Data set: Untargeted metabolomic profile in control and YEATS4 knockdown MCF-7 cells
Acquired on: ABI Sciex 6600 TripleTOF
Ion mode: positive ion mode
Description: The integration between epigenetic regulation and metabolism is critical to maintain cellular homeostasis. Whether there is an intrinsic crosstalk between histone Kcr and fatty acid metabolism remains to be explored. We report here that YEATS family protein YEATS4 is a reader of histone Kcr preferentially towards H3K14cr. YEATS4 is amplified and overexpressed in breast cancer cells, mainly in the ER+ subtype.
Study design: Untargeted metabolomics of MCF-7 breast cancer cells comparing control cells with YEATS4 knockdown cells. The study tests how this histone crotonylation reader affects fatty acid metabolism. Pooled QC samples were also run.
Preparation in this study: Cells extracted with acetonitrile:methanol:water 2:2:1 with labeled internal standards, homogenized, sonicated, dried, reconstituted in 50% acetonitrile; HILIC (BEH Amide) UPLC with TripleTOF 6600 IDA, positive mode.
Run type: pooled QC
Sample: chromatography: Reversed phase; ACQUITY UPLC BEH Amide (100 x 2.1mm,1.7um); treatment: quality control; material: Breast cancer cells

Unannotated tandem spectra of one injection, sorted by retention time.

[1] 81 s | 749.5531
masses = { 75.1010, 86.1005, 125.0003, 184.0792, 185.0797, 186.0829, 304.8376, 577.5372, 731.5709, 732.5900 };
heights = { 1, 1, 4, 100, 11, 4, 2, 14, 78, 4 };

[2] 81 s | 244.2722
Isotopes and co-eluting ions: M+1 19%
masses = { 41.0401, 44.0528, 57.0706, 62.0622, 71.0871, 74.0258, 77.0438, 85.1071, 130.0709, 144.0801 };
heights = { 9, 14, 59, 14, 18, 9, 9, 9, 100, 14 };

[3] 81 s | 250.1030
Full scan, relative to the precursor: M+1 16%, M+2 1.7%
masses = { 67.0177, 94.0398, 97.0315, 101.0622, 119.0349, 136.0655 };
heights = { 2, 1, 1, 1, 3, 100 };

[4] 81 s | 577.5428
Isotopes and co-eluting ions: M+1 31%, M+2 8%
masses = { 57.0706, 81.0721, 83.0901, 85.1058, 95.0853, 109.1053, 136.0688, 239.2390, 265.2651, 577.5372 };
heights = { 4, 5, 3, 6, 9, 4, 13, 5, 5, 100 };

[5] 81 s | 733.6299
masses = { 184.0792, 185.0816 };
heights = { 100, 11 };

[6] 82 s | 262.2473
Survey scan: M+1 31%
masses = { 40.9376, 57.0738, 70.0682, 70.9427, 74.0791, 86.9791, 88.0769, 91.0427, 170.0857, 200.2155 };
heights = { 33, 33, 67, 33, 33, 33, 67, 33, 67, 100 };

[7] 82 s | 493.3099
masses = { 111.0709, 133.0822, 135.0838, 137.0065, 139.1782, 155.0156, 181.8817, 265.2629, 288.1135, 339.3026 };
heights = { 24, 24, 12, 12, 24, 36, 24, 24, 24, 100 };

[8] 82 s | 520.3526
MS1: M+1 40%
masses = { 45.0339, 87.0485, 89.0609, 133.0903, 177.1181, 251.9592, 259.9905, 265.1736, 331.2611, 503.3174 };
heights = { 29, 19, 61, 100, 49, 19, 19, 19, 19, 29 };

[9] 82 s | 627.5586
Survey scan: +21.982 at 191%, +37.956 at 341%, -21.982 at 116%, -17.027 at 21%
masses = { 60.9830, 104.0480, 192.9255, 293.3204, 340.2922, 341.3144, 567.4229, 573.6060, 622.2006, 627.5544 };
heights = { 22, 22, 11, 22, 34, 34, 22, 22, 22, 100 };

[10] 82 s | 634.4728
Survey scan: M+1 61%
masses = { 95.0921, 96.1145, 171.8830, 175.1057, 184.0754, 405.9616, 408.9232, 493.4410, 617.4492, 627.5756 };
heights = { 33, 33, 16, 16, 66, 33, 33, 100, 33, 33 };

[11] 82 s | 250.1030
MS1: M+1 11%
masses = { 67.0189, 97.0315, 119.0380, 136.0672 };
heights = { 2, 1, 3, 100 };

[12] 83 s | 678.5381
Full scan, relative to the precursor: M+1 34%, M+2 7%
masses = { 184.0811, 678.5351 };
heights = { 100, 45 };

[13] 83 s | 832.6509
masses = { 66.9337, 106.9188, 159.8291, 178.1800, 184.0810, 210.9384, 223.7536, 224.1448, 281.0792, 355.0919 };
heights = { 5, 5, 5, 5, 100, 5, 5, 5, 5, 8 };

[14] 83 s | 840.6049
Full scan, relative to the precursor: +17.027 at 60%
masses = { 68.0189, 96.9304, 123.9294, 127.0465, 184.0829, 187.0445, 253.1294, 699.5654, 836.6510, 840.5946 };
heights = { 19, 19, 19, 19, 48, 19, 19, 29, 65, 100 };

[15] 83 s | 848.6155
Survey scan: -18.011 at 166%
masses = { 143.9586, 184.0849, 432.7836, 528.3103, 539.9346, 549.5121, 551.5236, 705.5552, 793.6059, 830.6051 };
heights = { 40, 100, 40, 40, 40, 60, 40, 60, 60, 80 };

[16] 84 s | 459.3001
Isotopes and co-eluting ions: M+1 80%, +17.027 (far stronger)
masses = { 48.9983, 55.0441, 60.9292, 89.0675, 102.0564, 119.9936, 121.0736, 126.0615, 133.0902, 147.0864 };
heights = { 100, 100, 100, 100, 100, 100, 100, 100, 100, 100 };

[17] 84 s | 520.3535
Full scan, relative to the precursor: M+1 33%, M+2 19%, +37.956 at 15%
masses = { 45.0329, 87.0459, 89.0635, 131.0729, 133.0886, 175.1038, 177.1180, 221.1440, 309.2010, 503.3361 };
heights = { 24, 11, 79, 8, 100, 8, 64, 13, 11, 29 };

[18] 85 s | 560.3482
masses = { 99.0464, 124.0813, 133.0871, 155.0769, 177.1163, 195.1317, 199.1016, 499.2806, 543.3235, 560.3482 };
heights = { 32, 25, 68, 25, 32, 25, 25, 25, 100, 75 };

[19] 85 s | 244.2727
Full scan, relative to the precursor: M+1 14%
masses = { 43.0558, 57.0728, 62.0600, 71.0884, 74.0259, 75.9327, 85.1058, 117.0638, 130.0694, 135.0871 };
heights = { 17, 29, 17, 25, 13, 7, 10, 7, 100, 7 };

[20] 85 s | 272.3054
masses = { 43.0549, 44.0500, 45.0339, 57.0696, 62.0622, 71.0860, 75.0280, 85.1058, 93.0734, 107.0846 };
heights = { 32, 16, 16, 32, 89, 40, 100, 40, 66, 24 };

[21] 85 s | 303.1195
masses = { 42.0365, 60.0451, 61.0511, 67.0580, 171.1009, 214.1059, 242.1061, 255.2986, 285.1111, 285.3128 };
heights = { 12, 49, 12, 12, 18, 67, 24, 44, 100, 24 };

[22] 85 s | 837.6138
masses = { 86.0966, 117.0942, 160.1190, 184.0850, 185.0836, 262.0591, 263.0679, 287.8990, 450.3188, 495.9450 };
heights = { 6, 6, 6, 100, 15, 6, 6, 6, 6, 6 };

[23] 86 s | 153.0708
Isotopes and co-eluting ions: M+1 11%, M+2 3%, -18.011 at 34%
masses = { 44.0155, 53.0400, 65.0398, 67.0430, 80.0516, 90.0371, 92.0498, 107.0627, 108.0465, 135.0592 };
heights = { 4, 5, 11, 1, 37, 2, 6, 100, 2, 16 };

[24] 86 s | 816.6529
masses = { 80.0567, 107.0642, 111.0279, 153.0707, 181.9593, 184.0792, 185.0778, 186.0771, 202.9611, 675.5729 };
heights = { 19, 70, 19, 19, 19, 100, 19, 19, 19, 29 };

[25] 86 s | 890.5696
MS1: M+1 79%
masses = { 184.0811, 206.0521, 215.7520, 237.1892, 251.9012, 256.2290, 264.0717, 348.2137, 704.5591, 726.5355 };
heights = { 76, 21, 21, 21, 21, 21, 21, 21, 32, 100 };

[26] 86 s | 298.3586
masses = { 61.0127, 75.0280, 97.0315, 119.0380, 136.0655, 145.0381, 298.3602 };
heights = { 5, 2, 2, 1, 100, 1, 2 };

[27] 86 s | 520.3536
masses = { 45.0339, 61.0116, 89.0609, 131.0729, 133.0919, 136.0672, 177.1143, 221.1462, 298.3651, 503.3268 };
heights = { 10, 8, 35, 6, 65, 100, 15, 10, 8, 14 };

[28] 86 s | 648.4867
masses = { 184.0792, 205.1936, 214.9601, 216.8412, 222.9283, 227.8421, 230.8430, 233.8699, 415.3452, 507.4529 };
heights = { 100, 5, 5, 5, 5, 5, 5, 5, 10, 25 };

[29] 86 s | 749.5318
masses = { 51.9342, 86.0992, 117.0424, 129.1605, 184.0792, 185.0854, 186.0867, 577.5406, 608.5519, 731.5785 };
heights = { 4, 4, 4, 4, 100, 19, 5, 12, 7, 11 };

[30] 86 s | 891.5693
masses = { 41.9426, 61.9582, 164.1397, 184.0830, 449.9309, 461.1972, 575.1080, 705.5629, 727.5283, 749.6147 };
heights = { 24, 16, 16, 33, 16, 16, 16, 24, 100, 41 };

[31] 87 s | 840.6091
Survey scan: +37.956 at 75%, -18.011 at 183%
masses = { 104.0853, 167.0096, 175.1839, 183.8543, 184.0773, 185.0855, 216.0659, 699.5659, 822.5933, 840.6033 };
heights = { 17, 11, 11, 11, 50, 11, 11, 23, 23, 100 };

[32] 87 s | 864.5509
masses = { 57.9734, 76.9957, 184.0793, 185.0797, 262.0613, 576.5347, 641.4453, 678.5498, 700.5252, 846.5424 };
heights = { 9, 6, 100, 9, 9, 12, 12, 15, 81, 9 };

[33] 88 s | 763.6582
masses = { 184.0812, 185.0816, 186.0849, 604.5648, 622.5231, 623.5475, 731.5750, 745.6071, 746.5706, 761.2531 };
heights = { 100, 28, 22, 5, 20, 4, 9, 4, 5, 4 };

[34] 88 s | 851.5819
masses = { 43.0558, 155.0768, 184.0793, 576.5314, 577.5475, 578.5578, 727.5588, 763.6396, 819.5087, 833.6218 };
heights = { 34, 85, 100, 68, 51, 51, 51, 68, 68, 85 };

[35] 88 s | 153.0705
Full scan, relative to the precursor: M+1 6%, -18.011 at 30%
masses = { 44.0127, 53.0400, 65.0399, 66.0343, 80.0505, 90.0345, 92.0512, 107.0629, 108.0496, 135.0594 };
heights = { 4, 3, 8, 1, 35, 2, 6, 100, 3, 11 };

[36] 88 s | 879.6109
masses = { 87.0722, 112.9405, 120.9532, 184.0775, 245.2896, 267.0193, 302.7118, 305.6678, 375.7385, 879.6124 };
heights = { 25, 25, 25, 39, 25, 25, 25, 25, 25, 100 };

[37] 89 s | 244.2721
masses = { 43.0540, 44.0500, 57.0707, 62.0622, 71.0860, 74.0259, 85.1046, 127.0530, 130.0694, 144.0769 };
heights = { 59, 54, 100, 54, 35, 23, 23, 14, 94, 23 };

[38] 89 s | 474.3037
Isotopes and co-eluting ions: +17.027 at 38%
masses = { 43.0364, 120.9254, 155.2012, 155.9076, 157.0556, 161.0986, 245.1223, 262.1502, 371.1515, 422.0805 };
heights = { 40, 40, 20, 20, 20, 100, 40, 60, 40, 40 };

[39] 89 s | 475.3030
masses = { 50.9154, 98.9891, 130.0437, 137.0099, 155.0192, 267.8674, 339.3003, 339.7664, 457.3817, 475.2987 };
heights = { 50, 50, 50, 50, 75, 50, 100, 50, 50, 100 };

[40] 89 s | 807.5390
masses = { 83.9405, 94.8607, 184.0794, 185.0837, 276.8802, 291.2303, 450.3219, 650.5685, 653.5831, 666.5450 };
heights = { 4, 4, 100, 22, 4, 4, 4, 6, 12, 8 };

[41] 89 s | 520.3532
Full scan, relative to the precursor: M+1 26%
masses = { 45.0340, 87.0473, 89.0637, 133.0888, 177.1165, 221.1508, 264.2845, 265.1786, 459.2955, 503.3308 };
heights = { 22, 4, 98, 100, 57, 6, 6, 6, 6, 20 };

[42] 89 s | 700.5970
masses = { 86.0993, 146.9845, 184.0776, 264.2800, 450.3253, 495.4574, 517.4432, 520.5199, 641.4426, 682.5726 };
heights = { 10, 19, 32, 4, 4, 21, 34, 15, 100, 9 };

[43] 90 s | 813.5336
masses = { 64.0666, 184.0757, 185.0762, 297.8415, 361.2872, 362.2842, 641.4498, 700.5187, 728.5647, 754.5415 };
heights = { 11, 83, 16, 11, 16, 16, 26, 100, 16, 16 };

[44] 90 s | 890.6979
masses = { 72.0312, 184.0776, 217.7511, 248.0200, 494.4319, 599.5139, 704.5529, 726.5291, 813.6626, 890.7056 };
heights = { 13, 60, 7, 7, 13, 13, 33, 54, 20, 100 };

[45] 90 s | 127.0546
masses = { 43.0300, 46.0230, 54.0354, 56.0518, 68.0225, 81.0520, 82.0304, 85.0515, 109.0438, 110.0278 };
heights = { 100, 33, 100, 67, 67, 67, 67, 67, 67, 100 };

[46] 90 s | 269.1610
masses = { 41.0384, 42.0420, 45.0330, 91.0602, 93.0681, 107.0964, 112.0463, 135.0823, 136.0658, 137.0495 };
heights = { 67, 33, 33, 33, 33, 67, 67, 67, 67, 100 };

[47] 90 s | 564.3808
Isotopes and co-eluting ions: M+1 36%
masses = { 89.0664, 99.0466, 133.0905, 138.8901, 140.8763, 145.8723, 177.1165, 392.3924, 545.6918, 547.3378 };
heights = { 47, 24, 100, 12, 12, 12, 59, 24, 24, 47 };

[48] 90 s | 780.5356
masses = { 86.0980, 146.9879, 184.0776, 262.0594, 355.2965, 597.5233, 623.5343, 639.5292, 721.5110, 778.1913 };
heights = { 2, 2, 100, 2, 2, 3, 3, 13, 12, 3 };

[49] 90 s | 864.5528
masses = { 184.0795, 185.0819, 265.7304, 324.8218, 385.3807, 468.0107, 576.5220, 678.5507, 700.5150, 780.5885 };
heights = { 100, 15, 8, 8, 8, 8, 8, 11, 49, 69 };

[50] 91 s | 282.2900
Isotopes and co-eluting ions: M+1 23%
masses = { 57.0707, 59.0496, 67.0569, 69.0697, 83.0903, 123.0785, 124.0846, 136.0658, 223.9876, 252.2699 };
heights = { 29, 29, 29, 35, 29, 30, 35, 100, 29, 29 };

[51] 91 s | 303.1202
masses = { 60.0462, 132.0694, 171.0993, 186.1044, 214.1021, 242.0999, 255.2990, 257.1143, 285.1091, 285.3061 };
heights = { 31, 23, 29, 23, 100, 75, 18, 18, 99, 47 };

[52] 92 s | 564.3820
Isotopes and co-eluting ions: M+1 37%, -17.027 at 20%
masses = { 45.0349, 87.0461, 89.0624, 131.0732, 133.0889, 136.0642, 177.1184, 392.4092, 547.3544, 564.3849 };
heights = { 11, 8, 79, 8, 100, 8, 42, 11, 33, 14 };

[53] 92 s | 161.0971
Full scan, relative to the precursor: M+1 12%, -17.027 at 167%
masses = { 41.0393, 56.0508, 84.0474, 144.0703 };
heights = { 7, 8, 100, 2 };

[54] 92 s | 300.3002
masses = { 56.0498, 63.0092, 67.0558, 81.0697, 84.0462, 136.0658, 137.0677, 252.2766, 264.2755, 282.2922 };
heights = { 4, 5, 5, 6, 7, 100, 9, 5, 4, 9 };

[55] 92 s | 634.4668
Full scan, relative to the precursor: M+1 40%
masses = { 89.0624, 97.1023, 136.0642, 184.0796, 184.8775, 253.2552, 484.3993, 493.4482, 554.9627, 583.2365 };
heights = { 12, 12, 25, 39, 6, 12, 12, 100, 12, 12 };

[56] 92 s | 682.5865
masses = { 86.0981, 184.0796, 185.0839, 186.0833, 187.0873, 188.0940, 256.2722, 264.2778, 493.4232, 502.5242 };
heights = { 12, 100, 65, 53, 30, 12, 12, 24, 18, 12 };

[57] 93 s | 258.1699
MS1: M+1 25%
masses = { 55.0557, 57.0707, 70.0672, 81.0710, 93.0708, 95.0882, 130.0711, 144.0854, 161.1131, 223.9876 };
heights = { 2, 2, 100, 2, 2, 3, 3, 60, 3, 2 };

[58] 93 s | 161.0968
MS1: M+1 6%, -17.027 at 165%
masses = { 41.0393, 56.0508, 84.0461, 144.0686 };
heights = { 6, 12, 100, 2 };

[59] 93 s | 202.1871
masses = { 42.0356, 44.0491, 45.0377, 55.0578, 57.0739, 62.0634, 81.0748, 84.0461, 85.0671, 102.0935 };
heights = { 6, 9, 6, 6, 9, 31, 9, 64, 40, 100 };

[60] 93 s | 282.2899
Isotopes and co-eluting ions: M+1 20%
masses = { 55.0599, 59.0507, 67.0581, 95.0868, 123.0801, 136.0642, 151.0331, 212.9890, 223.9833, 240.9860 };
heights = { 6, 6, 6, 9, 9, 100, 9, 9, 13, 9 };

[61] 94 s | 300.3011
masses = { 63.0069, 67.0546, 69.0708, 81.0735, 83.0878, 136.0642, 137.0660, 252.2743, 264.2732, 282.2874 };
heights = { 6, 5, 6, 6, 5, 100, 9, 8, 5, 10 };

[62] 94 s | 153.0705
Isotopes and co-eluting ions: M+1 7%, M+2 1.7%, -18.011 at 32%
masses = { 44.0137, 53.0401, 65.0400, 80.0518, 90.0359, 92.0513, 107.0630, 108.0468, 118.0314, 135.0595 };
heights = { 4, 3, 9, 40, 2, 5, 100, 3, 1, 12 };

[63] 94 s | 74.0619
masses = { 42.0356, 43.0190, 44.0519, 44.2350, 44.8663, 46.0669, 56.0508, 57.0346, 58.0303, 74.0635 };
heights = { 100, 77, 31, 15, 15, 61, 61, 61, 46, 61 };

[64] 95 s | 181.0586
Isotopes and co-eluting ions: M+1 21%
masses = { 43.0199, 45.0349, 57.0346, 61.0150, 62.9902, 69.0346, 71.0541, 81.0394, 82.0419, 98.9767 };
heights = { 43, 22, 22, 22, 22, 100, 22, 22, 22, 80 };

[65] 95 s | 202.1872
masses = { 44.0519, 57.0718, 58.0667, 62.0601, 81.0723, 84.0797, 85.0658, 102.0935, 138.0583, 202.1834 };
heights = { 8, 14, 8, 25, 11, 8, 22, 100, 8, 14 };

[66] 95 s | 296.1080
masses = { 57.0697, 59.0528, 61.0139, 87.0448, 115.0413, 136.0658, 148.0633, 149.0277, 156.9413, 164.0968 };
heights = { 9, 9, 4, 13, 9, 100, 9, 46, 9, 22 };

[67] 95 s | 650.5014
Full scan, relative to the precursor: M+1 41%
masses = { 86.1033, 184.0796, 509.4694, 650.5046 };
heights = { 2, 100, 2, 24 };

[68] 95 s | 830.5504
masses = { 184.0796, 185.0820, 193.0585, 389.1282, 495.3074, 565.8214, 575.5204, 650.5190, 794.4948, 812.5688 };
heights = { 100, 8, 8, 8, 8, 8, 8, 46, 12, 12 };

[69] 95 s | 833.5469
masses = { 43.9280, 184.0796, 185.0839, 355.0768, 356.0944, 679.6130, 771.5567, 795.4934, 830.5706, 831.0607 };
heights = { 8, 100, 8, 8, 8, 8, 8, 13, 13, 13 };

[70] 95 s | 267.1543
masses = { 81.0470, 98.9878, 122.0749, 123.0816, 124.0909, 139.1022, 167.0989, 209.1485, 237.1486, 239.1590 };
heights = { 53, 12, 100, 51, 22, 16, 9, 26, 22, 18 };

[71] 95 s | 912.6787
masses = { 136.0543, 166.9917, 184.0777, 224.0275, 250.1049, 392.1642, 513.0952, 648.7567, 654.5685, 912.6921 };
heights = { 10, 10, 19, 10, 24, 10, 10, 10, 10, 100 };

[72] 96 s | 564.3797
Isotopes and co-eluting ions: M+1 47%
masses = { 45.0350, 87.0462, 89.0625, 131.0766, 133.0907, 136.0660, 177.1149, 221.1449, 265.1722, 547.3552 };
heights = { 7, 7, 100, 7, 79, 7, 38, 21, 9, 39 };

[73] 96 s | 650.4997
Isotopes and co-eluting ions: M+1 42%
masses = { 86.1008, 184.0798, 650.4984 };
heights = { 1, 100, 27 };

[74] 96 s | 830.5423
masses = { 168.0761, 184.0779, 245.7526, 248.1731, 276.0093, 293.6969, 650.4948, 771.5187, 794.5157, 812.6500 };
heights = { 13, 100, 9, 9, 9, 9, 28, 13, 13, 13 };

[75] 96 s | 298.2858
masses = { 61.0118, 75.0294, 97.0304, 136.0660 };
heights = { 4, 2, 2, 100 };

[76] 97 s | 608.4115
masses = { 61.0118, 89.0612, 119.0384, 133.0874, 136.0660, 145.0386, 177.1224, 184.0817, 298.3539, 467.4340 };
heights = { 5, 4, 4, 5, 100, 6, 4, 4, 4, 4 };

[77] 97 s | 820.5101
masses = { 47.9272, 59.0486, 142.1472, 184.0779, 185.0803, 414.8198, 637.5344, 647.4588, 679.5920, 793.4901 };
heights = { 14, 14, 14, 53, 14, 14, 14, 14, 100, 21 };

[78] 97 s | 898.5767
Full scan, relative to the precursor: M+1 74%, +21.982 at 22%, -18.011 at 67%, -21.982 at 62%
masses = { 97.0194, 565.1572, 570.3777, 599.5494, 601.5366, 607.2719, 623.5248, 644.7225, 653.5739, 820.6019 };
heights = { 32, 32, 32, 32, 32, 32, 100, 32, 32, 32 };

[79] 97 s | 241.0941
masses = { 91.0562, 98.9780, 123.0753, 138.0615, 139.0656, 150.0570, 168.0685, 196.9717, 213.9992, 223.9874 };
heights = { 21, 58, 22, 100, 27, 20, 35, 23, 21, 37 };

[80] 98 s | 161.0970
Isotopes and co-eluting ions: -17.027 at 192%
masses = { 41.0393, 56.0508, 84.0461, 144.0685 };
heights = { 5, 11, 100, 1 };

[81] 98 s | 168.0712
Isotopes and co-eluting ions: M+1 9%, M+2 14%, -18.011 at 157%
masses = { 53.0400, 65.0399, 67.0557, 77.0390, 79.0565, 93.0585, 94.0672, 106.0677, 122.0640, 150.0587 };
heights = { 7, 7, 37, 7, 6, 4, 100, 17, 51, 90 };

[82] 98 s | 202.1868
masses = { 44.0510, 62.0623, 67.0546, 84.0822, 85.0657, 94.0672, 102.0921, 122.0640, 138.0615, 150.0587 };
heights = { 9, 32, 9, 15, 26, 23, 100, 27, 24, 40 };

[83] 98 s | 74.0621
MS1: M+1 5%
masses = { 41.0258, 42.0356, 43.0199, 44.0519, 45.0349, 46.0668, 56.0508, 57.0346, 59.0388, 74.0622 };
heights = { 8, 45, 68, 24, 29, 8, 86, 100, 13, 19 };

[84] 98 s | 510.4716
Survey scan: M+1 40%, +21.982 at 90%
masses = { 85.0307, 221.2385, 265.2586, 337.0984, 339.2978, 352.1563, 456.2644, 457.3668, 475.3020, 510.4783 };
heights = { 41, 27, 27, 27, 54, 27, 27, 27, 27, 100 };

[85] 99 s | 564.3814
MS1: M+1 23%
masses = { 45.0339, 53.9993, 87.0486, 89.0624, 117.0927, 131.0747, 133.0904, 177.1183, 221.1402, 547.3508 };
heights = { 8, 5, 5, 49, 5, 8, 100, 34, 8, 34 };

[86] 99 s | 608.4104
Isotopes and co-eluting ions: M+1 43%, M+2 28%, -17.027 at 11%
masses = { 89.0610, 125.0885, 133.0920, 148.1505, 175.1041, 177.1183, 184.0795, 281.0891, 591.3999, 608.4072 };
heights = { 90, 20, 100, 20, 20, 50, 30, 20, 30, 40 };

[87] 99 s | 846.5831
masses = { 161.0131, 184.0756, 214.2213, 305.2798, 331.7963, 352.0245, 605.9727, 643.3445, 705.6124, 787.5062 };
heights = { 67, 100, 67, 67, 67, 67, 67, 67, 100, 100 };

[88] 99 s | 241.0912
masses = { 42.0137, 43.0199, 93.0599, 94.0686, 98.9766, 123.0691, 135.0757, 138.0681, 140.0701, 150.0622 };
heights = { 33, 67, 67, 67, 100, 67, 67, 100, 67, 67 };

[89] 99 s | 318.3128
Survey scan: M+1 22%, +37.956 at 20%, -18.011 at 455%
masses = { 42.0338, 56.0592, 57.0696, 60.0473, 77.0032, 147.0799, 148.0855, 270.2811, 279.3083, 282.2896 };
heights = { 26, 26, 26, 100, 26, 26, 26, 26, 26, 39 };

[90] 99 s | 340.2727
masses = { 47.0420, 80.9824, 96.0829, 114.0935, 136.0756, 150.0605, 209.1707, 227.1853, 234.2185, 322.2585 };
heights = { 25, 50, 50, 75, 50, 50, 100, 100, 50, 100 };

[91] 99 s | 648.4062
masses = { 111.0488, 133.0888, 177.1276, 184.0795, 305.1743, 331.2027, 351.1417, 507.4568, 530.5004, 631.3808 };
heights = { 6, 9, 6, 100, 6, 6, 6, 6, 6, 22 };

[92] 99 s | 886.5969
masses = { 183.1825, 184.0795, 187.7759, 193.9675, 198.0185, 375.8504, 380.3867, 428.2820, 700.5482, 830.5742 };
heights = { 16, 100, 16, 16, 16, 31, 31, 31, 31, 63 };

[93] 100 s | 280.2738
masses = { 43.0180, 57.0707, 58.0741, 101.0623, 121.0321, 122.0376, 149.0276, 150.0312, 201.0538, 202.0574 };
heights = { 3, 16, 5, 5, 5, 3, 83, 100, 7, 11 };

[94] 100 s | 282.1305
masses = { 56.0518, 69.0358, 83.0864, 87.0434, 101.0595, 136.0657, 149.0310, 150.0295, 151.0313, 223.9874 };
heights = { 4, 6, 6, 6, 6, 100, 6, 6, 6, 11 };

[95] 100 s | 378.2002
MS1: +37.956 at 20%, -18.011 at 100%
masses = { 74.0622, 116.0776, 134.0845, 135.0823, 136.0657, 179.1139, 199.1176, 217.1252, 300.1694, 342.1878 };
heights = { 100, 80, 80, 80, 80, 60, 60, 60, 80, 80 };

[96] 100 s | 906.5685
masses = { 279.7664, 429.1143, 469.4375, 575.5302, 605.5714, 719.4022, 742.5181, 776.2282, 782.5960, 786.5009 };
heights = { 67, 67, 67, 67, 67, 67, 67, 67, 100, 67 };

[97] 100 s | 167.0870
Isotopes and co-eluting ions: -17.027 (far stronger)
masses = { 53.0390, 67.0569, 77.0402, 80.0492, 93.0585, 94.0686, 121.0816, 122.0655, 149.0756, 150.0587 };
heights = { 11, 40, 10, 14, 9, 100, 14, 74, 23, 55 };

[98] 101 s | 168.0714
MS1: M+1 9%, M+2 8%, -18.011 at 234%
masses = { 53.0390, 65.0399, 67.0557, 77.0402, 79.0565, 93.0599, 94.0672, 106.0677, 122.0640, 150.0605 };
heights = { 8, 7, 40, 7, 4, 3, 99, 17, 52, 100 };

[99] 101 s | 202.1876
masses = { 44.0500, 62.0633, 67.0546, 84.0834, 85.0683, 102.0934, 122.0655, 138.0564, 150.0603, 202.1871 };
heights = { 13, 35, 9, 11, 21, 100, 11, 43, 11, 10 };

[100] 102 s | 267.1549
masses = { 81.0469, 98.9877, 122.0794, 123.0830, 124.0923, 139.1103, 167.0951, 209.1483, 237.1418, 267.1570 };
heights = { 57, 18, 60, 100, 18, 27, 27, 27, 35, 27 };
